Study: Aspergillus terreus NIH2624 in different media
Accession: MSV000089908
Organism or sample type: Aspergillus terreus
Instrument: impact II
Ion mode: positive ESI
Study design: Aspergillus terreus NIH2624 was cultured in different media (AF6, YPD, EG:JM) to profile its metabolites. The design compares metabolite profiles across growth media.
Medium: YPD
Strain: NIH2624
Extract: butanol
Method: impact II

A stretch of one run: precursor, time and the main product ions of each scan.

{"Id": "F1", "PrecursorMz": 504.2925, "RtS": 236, "mass_to_charge": [469.2741,468.2711,451.2637,450.2604,432.2496,422.2623,421.2524,420.2494,371.2169,353.2058,342.2375,337.1746,323.1955,309.1792,307.1995,305.1840,301.1527,291.1676,277.1889,273.1573,263.1727,245.1613,232.1141,230.1353,214.1033,211.1398,196.0924,183.1445], "rel": [27,100,9,33,16,9,20,79,9,8,8,9,15,24,8,8,16,12,20,9,17,12,43,12,20,18,9,14]}

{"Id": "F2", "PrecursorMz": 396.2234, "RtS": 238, "mass_to_charge": [396.2237,394.1936,354.2017,339.1826,338.1774,337.1745,336.1903,334.1933,333.1909,309.1786,295.1275,292.1697,291.1689,290.1840,240.1194,229.1261,223.1041,220.1034,216.1178,214.1397,213.1319,212.1241,211.1402,195.1095,180.0977,178.0818,157.0680,136.0700], "rel": [60,5,6,4,22,100,18,7,37,6,7,5,27,35,5,7,8,7,11,5,9,9,5,5,6,10,28,6]}

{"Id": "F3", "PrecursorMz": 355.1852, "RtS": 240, "mass_to_charge": [319.1638,310.1816,309.1790,291.1678,281.1837,235.1044,230.1348,213.1270,212.1241,211.1400,195.1158,194.1131,167.0769,166.1176,139.0810], "rel": [17,8,35,4,4,6,6,12,100,61,5,58,6,8,7]}

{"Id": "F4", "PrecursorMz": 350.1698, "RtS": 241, "mass_to_charge": [332.1583,319.1639,309.1789,291.1515,290.1480,286.1529,260.1367,245.1443,244.1411,235.1043,230.1348,223.1399,221.1246,216.1456,212.1240,211.1399,194.1130,175.1179,167.0765,166.1175,139.0809], "rel": [5,18,44,5,30,7,16,4,17,8,7,4,4,6,100,60,61,5,7,9,9]}

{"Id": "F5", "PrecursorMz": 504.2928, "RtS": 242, "mass_to_charge": [469.2750,468.2707,452.2739,451.2641,450.2607,422.2643,421.2534,420.2487,355.1848,353.2051,342.2364,325.2097,323.1942,309.1789,307.1981,305.1838,301.1523,291.1682,278.1922,277.1887,263.1735,248.1453,232.1140,230.1348,214.1036,212.1246,211.1401,196.0924], "rel": [26,94,13,11,36,28,22,100,24,11,11,20,24,31,21,29,17,12,13,61,11,20,53,50,21,23,17,12]}

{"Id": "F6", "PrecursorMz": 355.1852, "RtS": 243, "mass_to_charge": [319.1637,310.1825,309.1791,235.1042,230.1350,223.1405,213.1274,212.1239,211.1400,195.1162,194.1129,167.0763,166.1176,139.0808], "rel": [13,6,35,5,5,4,12,100,57,5,47,7,6,7]}

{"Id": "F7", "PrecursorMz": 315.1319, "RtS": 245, "mass_to_charge": [284.1088,283.1055,265.0947,253.0942,248.0868,247.0834,240.0815,239.0783,237.0975,236.0898,235.0830,225.0985,223.0813,222.0753,219.0879,212.0856,211.0826,208.0948,207.0872,206.0802,195.0511,193.0711,185.0662,169.0706,168.0590,167.0554], "rel": [16,96,20,6,13,55,7,43,10,15,35,8,8,12,12,14,100,5,9,5,11,8,17,6,7,59]}

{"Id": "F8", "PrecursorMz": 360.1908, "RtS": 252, "mass_to_charge": [357.1435,313.1633,299.1481,294.1139,293.1105,285.1206,275.0997,273.1568,263.1361,257.0897,229.0932,221.0961,220.0927,217.1295,217.0935,215.0772,213.1194,203.0774,202.0987,201.1186,201.0977,200.1244,188.0656,183.0867,168.0758,158.0547,156.0755,120.0757], "rel": [5,10,5,5,23,5,9,15,9,9,13,15,100,28,4,5,37,7,5,10,49,5,8,6,7,21,32,14]}

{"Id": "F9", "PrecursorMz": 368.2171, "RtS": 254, "mass_to_charge": [332.1950,315.1685,309.1782,294.1128,287.1920,286.1890,253.9954,229.1170,212.1241,211.1398,210.0049,208.0927,205.0929,202.0820,194.1127,192.0968,191.1133,178.0820,177.0973,175.1178,174.0867,173.1019,163.1177,162.0865,161.1014,148.1063,146.0907,134.0907], "rel": [67,24,20,14,23,100,33,40,31,25,14,32,25,18,17,15,35,27,18,16,31,55,22,15,19,17,58,20]}

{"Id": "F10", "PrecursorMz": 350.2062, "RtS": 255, "mass_to_charge": [331.1646,309.1790,304.1678,303.1675,290.1472,286.1572,285.1577,267.0775,260.1371,257.1611,246.0970,244.1414,229.0934,221.1248,217.0912,216.0854,212.1241,211.1398,202.0821,194.1129,192.0610,190.0830,188.0671,186.0862,185.0665,174.0864,172.0709,146.0916], "rel": [18,35,12,27,63,14,35,15,31,12,42,26,23,17,34,79,100,43,13,36,19,12,19,25,15,18,20,26]}

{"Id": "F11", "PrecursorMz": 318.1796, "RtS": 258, "mass_to_charge": [283.1055,239.0780,230.1351,211.0823,189.0693,188.0659,172.1280,167.0554,159.1089,159.0865,158.1123,146.0546,144.0752], "rel": [12,17,5,29,10,100,11,6,15,6,48,19,6]}

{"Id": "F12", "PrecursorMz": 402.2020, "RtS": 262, "mass_to_charge": [402.2036,400.1930,399.1901,399.1560,384.1921,359.1699,357.1790,341.1530,321.1783,311.1740,289.1164,285.1208,264.1202,263.1362,246.1309,245.1262,234.1274,233.1244,214.1030,211.1408,196.1291,193.0925,183.1445,175.1178,159.0867,158.1119,136.0699,120.0745], "rel": [40,54,35,35,73,42,33,35,96,42,47,41,95,40,38,42,35,73,100,43,33,52,77,49,37,91,56,37]}
